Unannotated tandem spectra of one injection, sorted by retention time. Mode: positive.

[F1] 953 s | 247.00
229.125   100

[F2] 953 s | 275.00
71.087   100
104.103   60

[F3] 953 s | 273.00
273.160   100

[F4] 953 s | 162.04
58.940   4
73.028   100
116.069   23
116.083   17
131.074   18
146.105   6

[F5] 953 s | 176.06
160.109   100

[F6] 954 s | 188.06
101.958   100

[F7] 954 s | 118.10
58.065   100
59.073   21
59.930   9
61.932   8
71.933   5
76.930   11

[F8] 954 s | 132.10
62.928   100
103.953   35

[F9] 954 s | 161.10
65.037   30
133.061   32
146.081   100

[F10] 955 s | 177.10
65.038   6
93.029   22
135.925   35
149.018   100

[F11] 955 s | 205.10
123.079   100
149.016   75

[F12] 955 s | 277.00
277.109   100
277.131   12
277.146   6

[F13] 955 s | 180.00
73.029   100

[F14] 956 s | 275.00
104.108   35
122.961   57
152.962   84
177.001   68
215.866   100
257.164   55

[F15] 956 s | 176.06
175.598   100
176.139   100

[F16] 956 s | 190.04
148.893   100

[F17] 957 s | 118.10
56.050   5
58.065   100
59.073   35
59.929   20
61.928   23
71.924   2
72.936   14
76.932   5

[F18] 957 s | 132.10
61.928   9
62.928   100
72.937   8
86.097   4
90.901   22
90.939   9
103.957   28
132.098   3

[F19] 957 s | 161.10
119.081   49
161.099   100

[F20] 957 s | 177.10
59.930   12
65.041   13
91.054   20
94.898   52
94.905   15
133.066   24
135.924   28
147.036   19
149.024   100
149.035   19

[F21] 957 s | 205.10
62.931   100

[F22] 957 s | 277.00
135.922   86
171.133   43
199.073   46
203.177   93
235.161   100

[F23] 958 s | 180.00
137.086   100

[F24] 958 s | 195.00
65.037   7
65.044   1
77.037   41
93.033   15
95.047   68
121.028   53
123.076   8
139.039   9
149.061   39
152.063   5
163.070   19
167.071   100
177.122   2

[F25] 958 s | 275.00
275.117   90
275.150   100
275.198   60
275.265   40
275.283   20

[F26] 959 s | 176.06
160.114   100

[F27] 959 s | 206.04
124.087   100

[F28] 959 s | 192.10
133.060   95
146.105   100

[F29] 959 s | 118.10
55.932   1
56.048   1
58.065   100
58.941   2
59.072   23
59.930   16
61.929   16
71.927   4
72.936   4
72.943   5
76.934   26

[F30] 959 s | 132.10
61.926   13
62.928   100
63.927   7
71.935   9
90.902   19
102.951   11
103.953   21
103.961   6
132.099   13

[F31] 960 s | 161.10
90.044   11
91.054   16
118.069   18
146.081   24
161.103   100

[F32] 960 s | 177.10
59.929   6
83.046   11
91.056   32
94.900   34
98.960   8
100.951   8
112.955   9
131.087   10
135.926   22
144.098   10
147.083   10
149.024   100

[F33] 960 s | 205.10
56.965   14
123.076   31
123.085   14
149.025   100
149.122   30
159.117   8

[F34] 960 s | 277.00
55.057   5
71.047   6
109.104   29
119.088   8
123.115   11
133.099   24
135.113   16
183.028   28
195.135   19
217.201   51
235.173   16
259.113   100

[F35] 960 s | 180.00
73.026   100

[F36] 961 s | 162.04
58.943   3
70.066   30
72.045   4
73.029   100
88.076   4
98.957   11
102.931   7
116.070   63
144.065   22
146.092   4
146.101   12

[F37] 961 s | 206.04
206.114   100
206.127   67
206.153   33

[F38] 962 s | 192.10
59.928   92
70.074   100

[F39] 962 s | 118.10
57.933   4
58.065   100
59.073   33
59.930   15
61.930   8
71.929   5
72.937   11
76.932   18
76.955   1
98.962   1
100.955   9

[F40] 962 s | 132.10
55.935   4
61.928   25
62.929   100
86.100   17
90.906   10
103.956   16
121.967   6

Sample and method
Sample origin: Mus musculus
MS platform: ABI Sciex 5600 TripleTOF
Genotype: Ahr heterozygous (Ahr+/-)
Treatment: none (chow diet)
Material: serum
Run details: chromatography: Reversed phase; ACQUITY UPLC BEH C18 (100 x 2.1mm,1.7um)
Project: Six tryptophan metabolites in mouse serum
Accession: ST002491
